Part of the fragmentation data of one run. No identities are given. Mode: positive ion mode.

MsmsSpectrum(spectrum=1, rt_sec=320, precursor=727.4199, mass=[727.4199, 725.4804, 725.4135, 724.4357, 723.4344, 710.6779, 688.1979, 685.4240, 669.4294, 667.4415, 667.3986, 662.1693, 656.6308, 607.3400, 605.2641, 579.3627, 559.2930, 524.4174, 522.3467, 470.4679, 415.2955, 406.2251, 404.3227, 313.3042, 301.1484, 285.8086, 271.1094, 241.9178, 239.2334, 219.9051, 213.1582, 170.9901, 168.1021, 166.0279, 123.0669, 87.0374], intensity=[999, 87, 59, 56, 56, 70, 64, 61, 45, 61, 84, 59, 47, 87, 70, 81, 45, 59, 56, 45, 53, 109, 53, 103, 59, 45, 56, 53, 95, 73, 56, 53, 50, 78, 78, 45])

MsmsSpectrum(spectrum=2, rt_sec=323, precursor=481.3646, mass=[481.3642, 479.3421, 478.3407, 465.3737, 462.2624, 444.3185, 437.3325, 424.3161, 415.3477, 403.3157, 385.3422, 382.3390, 371.0661, 366.8281, 339.2458, 331.3481, 311.2119, 293.2122, 239.1733, 223.1374, 222.1339, 139.1517, 133.0975, 104.1085], intensity=[999, 333, 59, 67, 67, 44, 62, 41, 46, 44, 54, 46, 41, 52, 62, 49, 49, 59, 41, 67, 57, 41, 41, 41])

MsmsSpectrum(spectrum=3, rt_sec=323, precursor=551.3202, mass=[551.3206, 549.4477, 549.3918, 549.3041, 548.3615, 548.2820, 542.8698, 536.4313, 526.7266, 495.0126, 494.1367, 478.2491, 477.2462, 470.6942, 466.2149, 461.2677, 452.1368, 432.2958, 391.1677, 372.1017, 342.1976, 338.1039, 337.0279, 319.2450, 295.2404, 259.8906, 207.1373, 169.1217, 155.0695, 135.1114, 80.9442], intensity=[999, 65, 138, 159, 62, 56, 59, 47, 88, 71, 79, 56, 215, 88, 59, 47, 59, 73, 47, 62, 47, 59, 56, 73, 115, 53, 62, 65, 82, 103, 103])

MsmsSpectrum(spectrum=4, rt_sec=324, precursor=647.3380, mass=[647.3395, 645.5874, 645.4813, 645.3237, 645.2803, 644.9084, 623.4197, 622.9466, 612.4196, 602.9928, 554.8163, 528.4109, 468.3140, 459.2859, 431.3434, 376.2754, 349.2603, 338.1075, 337.1054, 335.2210, 335.0789, 313.1952, 295.2430, 262.1425, 249.1453, 233.1837, 225.1041, 217.1028, 207.0283, 190.8941, 171.0118, 137.0039, 117.0865, 89.0554], intensity=[196, 27, 38, 22, 26, 22, 41, 38, 31, 28, 24, 24, 39, 31, 30, 35, 27, 68, 999, 23, 22, 27, 22, 23, 32, 34, 42, 22, 42, 22, 35, 24, 27, 31])

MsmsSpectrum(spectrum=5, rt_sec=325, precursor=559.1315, mass=[559.1303, 557.4206, 557.3705, 557.3425, 556.2704, 500.1876, 375.1066, 374.0963, 373.1027, 372.1042, 361.2288, 357.0846, 355.0747, 337.1797, 337.1024, 316.7091, 307.2600, 301.0646, 300.0634, 297.2315, 286.9986, 285.0194, 282.0594, 280.9634, 280.9008, 229.1415, 227.1556, 225.0501, 225.0252, 224.0680, 223.0650, 207.1004, 199.1459, 154.9947, 147.1081, 122.0582], intensity=[999, 10, 12, 19, 11, 9, 9, 31, 32, 26, 8, 22, 13, 10, 11, 13, 10, 14, 10, 10, 8, 15, 15, 10, 8, 11, 12, 12, 10, 17, 21, 8, 8, 9, 10, 8])

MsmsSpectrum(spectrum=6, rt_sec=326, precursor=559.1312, mass=[559.1315, 557.3817, 557.3356, 557.1959, 557.1107, 499.4059, 453.2259, 446.2356, 379.3018, 371.1007, 359.0717, 358.0803, 358.0535, 357.0614, 355.0744, 348.2600, 341.2888, 331.2682, 301.0578, 294.1253, 286.0001, 283.1762, 277.0167, 273.7962, 251.1163, 249.1395, 235.1686, 227.1656, 226.0443, 225.0560, 209.1495, 207.1499, 207.0596, 190.9967, 170.0078, 165.0827], intensity=[999, 33, 18, 18, 18, 18, 19, 23, 31, 37, 26, 19, 28, 55, 32, 27, 24, 18, 23, 22, 25, 29, 18, 19, 26, 17, 20, 19, 18, 26, 20, 23, 18, 20, 27, 25])

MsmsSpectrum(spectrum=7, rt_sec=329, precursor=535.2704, mass=[535.2688, 533.3739, 532.8636, 520.2571, 519.2940, 509.2978, 507.2828, 497.2856, 494.3315, 493.3308, 492.3338, 491.3260, 489.7117, 479.3210, 477.3060, 475.2812, 474.9933, 467.1284, 447.2153, 443.3084, 435.2375, 434.2406, 433.2615, 421.0497, 419.2380, 405.2067, 397.7931, 375.1478, 370.2768, 370.1627, 363.1696, 356.0673, 251.0512, 225.0843, 181.1497, 147.0345], intensity=[999, 77, 61, 47, 59, 45, 140, 97, 63, 178, 47, 47, 47, 43, 77, 52, 45, 70, 65, 50, 45, 67, 67, 65, 74, 54, 79, 59, 54, 50, 149, 54, 67, 72, 43, 59])

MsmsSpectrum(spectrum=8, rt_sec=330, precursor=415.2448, mass=[415.2456, 413.3091, 411.8979, 395.3642, 381.3514, 381.2977, 369.3690, 359.2166, 354.1741, 339.1630, 338.1663, 337.1645, 275.2705, 269.1497, 266.0127, 256.0785, 255.0887, 245.1908, 245.1563, 189.0020, 148.1142, 137.1268, 93.0641], intensity=[999, 55, 47, 63, 92, 45, 47, 47, 53, 55, 47, 47, 45, 74, 71, 45, 74, 53, 60, 121, 50, 74, 79])

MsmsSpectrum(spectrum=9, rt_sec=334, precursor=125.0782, mass=[125.0789, 115.9595], intensity=[999, 221])

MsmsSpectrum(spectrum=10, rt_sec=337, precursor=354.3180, mass=[354.3163, 350.3179, 349.3176, 332.3092, 331.3004, 314.2914, 313.2910, 313.1890, 295.2820, 286.2592, 282.1451, 276.8755, 267.2404, 259.8564, 218.9842, 215.1793, 199.1707, 157.1233, 127.0892, 117.0694, 113.0773, 101.0342, 99.0598, 97.0954, 95.0141, 83.0829, 78.0042, 77.0019, 75.0184], intensity=[567, 68, 171, 662, 999, 171, 689, 47, 74, 53, 53, 115, 74, 59, 65, 59, 50, 56, 62, 109, 62, 71, 77, 133, 74, 98, 59, 242, 284])

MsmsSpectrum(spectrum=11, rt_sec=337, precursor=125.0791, mass=[125.0827, 115.9629, 83.0564], intensity=[999, 162, 382])

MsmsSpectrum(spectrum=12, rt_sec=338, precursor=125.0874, mass=[116.9704, 115.9611, 83.0513], intensity=[281, 999, 223])

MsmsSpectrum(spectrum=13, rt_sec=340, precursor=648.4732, mass=[646.5787, 645.5809, 489.1219, 486.3385, 453.3405, 451.0439, 445.6576, 410.3111, 378.2228, 355.0956, 338.1051, 337.1625, 337.1046, 337.0573, 320.2381, 316.9782, 291.2162, 266.9804, 262.1929, 253.8465, 234.1833, 233.1787, 233.1487, 232.1249, 231.1526, 213.1492, 185.1221, 175.1315, 166.1196, 152.1167, 137.1029, 117.0869, 108.0824, 101.0923, 87.0405, 84.0512], intensity=[23, 36, 34, 23, 25, 26, 28, 29, 29, 23, 101, 25, 999, 55, 29, 37, 28, 28, 30, 27, 44, 29, 22, 23, 24, 30, 24, 71, 50, 36, 41, 121, 95, 54, 82, 22])

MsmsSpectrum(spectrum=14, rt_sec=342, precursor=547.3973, mass=[547.3895, 545.3914, 526.3999, 524.8992, 488.3515, 471.3177, 465.2056, 451.2751, 419.2400, 393.2655, 379.7531, 379.2460, 357.1539, 340.2833, 338.1100, 337.2335, 337.1915, 337.1077, 333.3087, 331.3010, 298.3553, 294.0514, 282.1454, 251.1623, 246.9552, 235.1280, 222.2575, 221.1188, 208.1046, 207.0986, 207.0676, 191.1418, 186.0779, 176.0240, 156.1845, 87.0393], intensity=[301, 315, 278, 146, 96, 110, 91, 114, 96, 105, 146, 297, 105, 91, 110, 91, 100, 123, 91, 356, 150, 114, 524, 100, 119, 192, 123, 233, 137, 999, 196, 123, 105, 87, 119, 110])

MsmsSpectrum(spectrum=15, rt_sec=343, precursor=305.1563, mass=[305.1557, 303.1525, 277.0903, 242.1119, 213.8589, 188.0687, 167.9749, 151.0963, 139.0769], intensity=[999, 118, 51, 57, 76, 67, 54, 80, 73])

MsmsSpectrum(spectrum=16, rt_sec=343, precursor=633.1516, mass=[633.1469, 631.3885, 629.4402, 618.6841, 561.1874, 459.3239, 457.2289, 447.1189, 408.3513, 384.7448, 382.0487, 373.0995, 372.1041, 371.0982, 361.0275, 359.0328, 357.0553, 356.0665, 355.0820, 337.1075, 326.9718, 299.0671, 293.0234, 286.0082, 285.2145, 256.9137, 233.1816, 227.0363, 225.0643, 224.0634, 223.0602, 210.0244, 159.1266, 157.1190, 137.0981, 87.0387], intensity=[999, 19, 35, 20, 20, 19, 16, 45, 14, 17, 20, 50, 43, 36, 31, 36, 42, 20, 42, 24, 18, 23, 14, 21, 14, 15, 14, 28, 37, 14, 29, 14, 14, 14, 23, 23])

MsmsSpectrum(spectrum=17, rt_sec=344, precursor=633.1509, mass=[633.1499, 631.5577, 631.1818, 630.4517, 629.4560, 448.1184, 447.1171, 433.7769, 432.0932, 431.0868, 393.1400, 384.7478, 374.0919, 373.1056, 372.1014, 371.1003, 361.0254, 358.0694, 357.0677, 356.0752, 355.0681, 349.2657, 337.0974, 301.0640, 297.0856, 267.9970, 267.0014, 243.9912, 223.0607, 203.1774, 196.1327, 157.1222, 117.0899, 87.0382, 80.0644, 80.0491], intensity=[999, 11, 9, 9, 12, 14, 24, 10, 22, 14, 13, 13, 21, 96, 41, 37, 12, 9, 65, 22, 30, 10, 9, 11, 26, 14, 14, 11, 49, 9, 15, 13, 24, 11, 11, 18])

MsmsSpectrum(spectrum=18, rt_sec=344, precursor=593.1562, mass=[591.4182, 590.4514, 577.4144, 577.1385, 559.4683, 535.3159, 531.0421, 508.0617, 487.3661, 453.2030, 433.2945, 418.9858, 358.0713, 357.0654, 356.0691, 355.0703, 337.1207, 327.3364, 310.3073, 300.0628, 299.0540, 287.9950, 285.0076, 281.0530, 271.2519, 270.9673, 268.9687, 261.2317, 241.0894, 239.0932, 225.0425, 221.0773, 203.0148, 169.1680, 158.9832, 147.0634], intensity=[91, 89, 58, 66, 66, 66, 58, 63, 117, 89, 76, 79, 58, 99, 231, 999, 66, 79, 114, 68, 127, 68, 89, 185, 56, 63, 66, 56, 127, 107, 58, 63, 58, 76, 58, 79])

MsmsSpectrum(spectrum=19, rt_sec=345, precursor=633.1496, mass=[633.1485, 631.4645, 630.4150, 625.3325, 561.2988, 497.8185, 468.2007, 447.1238, 439.7742, 431.0701, 430.0767, 415.3012, 407.2999, 401.0395, 384.7386, 374.1015, 373.1011, 372.1022, 371.0980, 358.0610, 356.0638, 338.1265, 335.2232, 333.2057, 319.0719, 299.0672, 298.9978, 270.9741, 261.2549, 226.0454, 216.1672, 195.0439, 173.0232, 136.0863, 117.0865, 87.0391], intensity=[999, 50, 24, 24, 21, 28, 22, 30, 20, 33, 22, 22, 20, 22, 22, 33, 43, 65, 55, 41, 30, 25, 29, 19, 19, 49, 19, 24, 22, 32, 19, 26, 22, 20, 43, 29])

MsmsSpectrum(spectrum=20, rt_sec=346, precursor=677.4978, mass=[675.4786, 575.3798, 571.0657, 508.3758, 483.1445, 477.0072, 465.3327, 403.9655, 399.2964, 371.1733, 368.1555, 366.1381, 365.1374, 352.8834, 338.1163, 337.9534, 337.1030, 321.2349, 303.1223, 291.7191, 267.1548, 239.0875, 237.2253, 235.1349, 233.1707, 224.1665, 195.1478, 177.1033, 175.1310, 166.1225, 162.9055, 157.1216, 137.1043, 117.0875, 115.0688, 99.0819], intensity=[124, 77, 120, 100, 70, 70, 90, 117, 94, 100, 74, 254, 999, 104, 214, 87, 925, 67, 77, 87, 114, 110, 70, 164, 147, 120, 100, 74, 170, 264, 147, 90, 431, 107, 140, 100])

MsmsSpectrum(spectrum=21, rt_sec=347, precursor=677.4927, mass=[675.6367, 675.5307, 675.4407, 674.4758, 633.2291, 593.0644, 562.3738, 542.4126, 509.9439, 425.3250, 400.9958, 367.2673, 366.1385, 365.1346, 356.8399, 347.2696, 338.1116, 338.0719, 337.1071, 320.2194, 302.2043, 291.7277, 291.1985, 262.1903, 262.1511, 233.1784, 204.1543, 175.1304, 175.0343, 166.1113, 162.9062, 159.1288, 117.0883, 115.0694, 108.0814, 99.0755], intensity=[61, 49, 96, 54, 61, 51, 49, 51, 54, 56, 59, 82, 234, 999, 56, 51, 49, 112, 451, 59, 63, 80, 65, 65, 47, 105, 63, 122, 75, 82, 126, 96, 152, 89, 51, 110])

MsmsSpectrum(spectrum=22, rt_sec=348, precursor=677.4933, mass=[675.4917, 640.2203, 635.2850, 580.1256, 551.3367, 527.9332, 516.9633, 408.0325, 394.8251, 379.2366, 367.1370, 366.1410, 365.1371, 356.7999, 338.1082, 337.1071, 329.2372, 291.7174, 269.0223, 265.1057, 262.1949, 243.1591, 233.1741, 224.1693, 215.1756, 196.1063, 195.1446, 175.1317, 174.9838, 166.1357, 162.9056, 157.1185, 129.0103, 117.1076, 117.0880, 115.0783], intensity=[120, 67, 62, 77, 60, 57, 57, 60, 60, 65, 67, 416, 999, 60, 105, 478, 65, 60, 77, 55, 122, 112, 115, 70, 57, 67, 87, 396, 62, 85, 97, 267, 65, 87, 214, 85])

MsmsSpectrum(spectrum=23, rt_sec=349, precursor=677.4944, mass=[677.5030, 675.4774, 675.4236, 675.0814, 674.4816, 662.4723, 642.3119, 633.0218, 593.0024, 537.2996, 463.3373, 381.3988, 366.1422, 365.1364, 359.2157, 358.9688, 338.1047, 337.1029, 326.1933, 323.0942, 320.7386, 320.2470, 282.1507, 235.1625, 234.1788, 233.1736, 198.8858, 188.9708, 183.0984, 175.1271, 162.8837, 137.1036, 117.0877, 115.0728, 111.1110, 108.0831], intensity=[99, 88, 48, 48, 73, 46, 48, 46, 70, 51, 55, 46, 317, 999, 57, 77, 77, 792, 48, 55, 53, 70, 66, 70, 48, 121, 53, 44, 57, 132, 75, 66, 183, 187, 46, 130])

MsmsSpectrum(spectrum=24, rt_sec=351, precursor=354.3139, mass=[354.3191, 352.1678, 337.3083, 332.3045, 331.8222, 331.3005, 331.2356, 330.3022, 315.2975, 314.7075, 313.2915, 310.1685, 309.9059, 295.2809, 267.2469, 252.1947, 251.2755, 237.1776, 231.2165, 230.1973, 215.1799, 147.0671, 145.1009, 141.1655, 141.1044, 133.0854, 130.0438, 129.0717, 113.0722, 111.0574, 99.0588, 97.0449, 93.0326, 79.0036, 77.0012], intensity=[362, 144, 60, 171, 64, 999, 57, 57, 64, 74, 614, 101, 84, 174, 97, 54, 87, 57, 97, 74, 57, 64, 60, 77, 77, 70, 74, 97, 87, 97, 84, 64, 54, 101, 151])

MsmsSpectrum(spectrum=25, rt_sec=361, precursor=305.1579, mass=[305.1553, 303.1216, 302.9211, 285.9083, 279.9230, 272.8756, 252.9015, 246.8706, 213.8853, 209.8750, 136.9937, 132.1016], intensity=[999, 44, 53, 48, 81, 58, 39, 51, 67, 37, 44, 67])

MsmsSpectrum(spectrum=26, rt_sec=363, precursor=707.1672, mass=[707.1667, 705.4935, 688.4728, 652.4670, 535.5162, 463.1244, 448.1148, 447.1211, 446.1288, 445.1168, 432.0785, 431.0826, 430.0978, 429.0853, 427.1873, 374.1010, 373.0978, 372.0975, 371.1057, 365.1329, 360.0462, 358.0721, 357.1628, 357.0693, 356.0694, 337.0641, 300.0673, 299.0859, 299.0579, 285.1880, 281.0462, 225.0656, 225.0416, 223.0616, 167.0537, 149.0374], intensity=[999, 15, 17, 15, 20, 17, 30, 55, 17, 23, 19, 23, 34, 35, 19, 41, 85, 90, 57, 38, 21, 24, 20, 36, 87, 15, 37, 30, 20, 14, 24, 40, 23, 21, 15, 19])

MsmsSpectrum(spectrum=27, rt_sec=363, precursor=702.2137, mass=[698.4617, 667.1908, 447.1046, 446.1221, 445.1212, 432.0993, 431.0898, 430.0841, 429.0926, 429.0098, 399.3611, 373.1346, 373.0973, 372.1078, 371.0994, 365.1385, 362.0096, 361.0327, 360.0325, 359.0277, 357.0639, 356.0685, 355.0692, 315.0927, 300.0623, 299.0581, 298.0710, 297.0800, 285.0092, 281.0502, 266.9954, 260.1070, 225.0429, 223.0605, 167.0561, 166.1299], intensity=[76, 91, 72, 145, 572, 117, 119, 236, 389, 126, 74, 95, 138, 172, 999, 136, 98, 100, 69, 322, 188, 231, 992, 114, 114, 253, 176, 431, 198, 186, 98, 83, 105, 482, 172, 76])

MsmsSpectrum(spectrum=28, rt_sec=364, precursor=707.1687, mass=[707.1694, 704.5471, 669.1887, 668.0695, 536.3251, 447.1229, 447.0824, 446.1203, 433.0869, 432.0910, 431.0893, 429.1071, 423.3664, 373.1031, 372.0944, 371.1018, 365.1393, 361.0200, 358.0829, 357.0590, 355.0719, 343.0115, 342.0147, 301.8851, 301.0545, 299.0705, 287.0079, 285.0101, 282.0437, 237.1476, 227.1562, 223.0592, 197.1195, 190.9025, 167.0453, 148.1116], intensity=[999, 21, 22, 18, 17, 29, 18, 27, 20, 25, 49, 20, 38, 97, 30, 38, 90, 27, 21, 20, 57, 22, 17, 17, 17, 37, 19, 36, 25, 20, 23, 36, 17, 25, 25, 19])

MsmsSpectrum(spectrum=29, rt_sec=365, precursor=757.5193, mass=[757.5165, 755.5215, 755.0925, 755.0428, 746.5237, 701.5057, 698.4182, 659.9181, 591.4458, 589.4202, 562.7885, 556.2042, 479.1867, 441.3041, 380.7527, 371.2581, 368.9831, 350.2509, 343.1635, 338.1073, 337.1055, 337.0763, 333.8947, 333.2249, 322.0039, 308.0463, 294.3137, 291.2159, 291.0381, 282.1941, 281.0993, 261.0049, 197.0168, 175.1322, 157.1248, 117.0874], intensity=[999, 132, 64, 206, 58, 74, 55, 64, 103, 52, 52, 64, 87, 52, 84, 90, 52, 84, 61, 55, 200, 77, 58, 129, 90, 84, 58, 139, 61, 132, 52, 52, 58, 68, 64, 90])

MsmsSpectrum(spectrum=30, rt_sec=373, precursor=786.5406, mass=[786.5364, 784.5596, 783.8853, 783.5320, 783.1453, 728.9994, 690.4916, 679.4645, 679.4210, 677.4348, 656.6603, 621.4376, 619.1149, 554.1075, 536.1534, 532.6819, 505.3338, 493.2593, 458.0965, 443.2213, 431.8781, 402.7659, 365.1606, 365.1273, 339.1198, 337.1052, 315.2016, 313.2056, 293.1720, 268.9686, 244.1956, 216.0992, 196.1361, 186.1239, 175.1288, 87.0564], intensity=[999, 39, 51, 190, 45, 71, 41, 41, 39, 41, 71, 41, 51, 36, 43, 36, 62, 39, 53, 43, 47, 49, 47, 39, 41, 175, 51, 47, 51, 39, 58, 47, 71, 71, 41, 62])

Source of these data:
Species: Homo sapiens
Mass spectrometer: maXis
Clinical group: healthy
Material: feces
Project: DrugMetabolism
Keywords: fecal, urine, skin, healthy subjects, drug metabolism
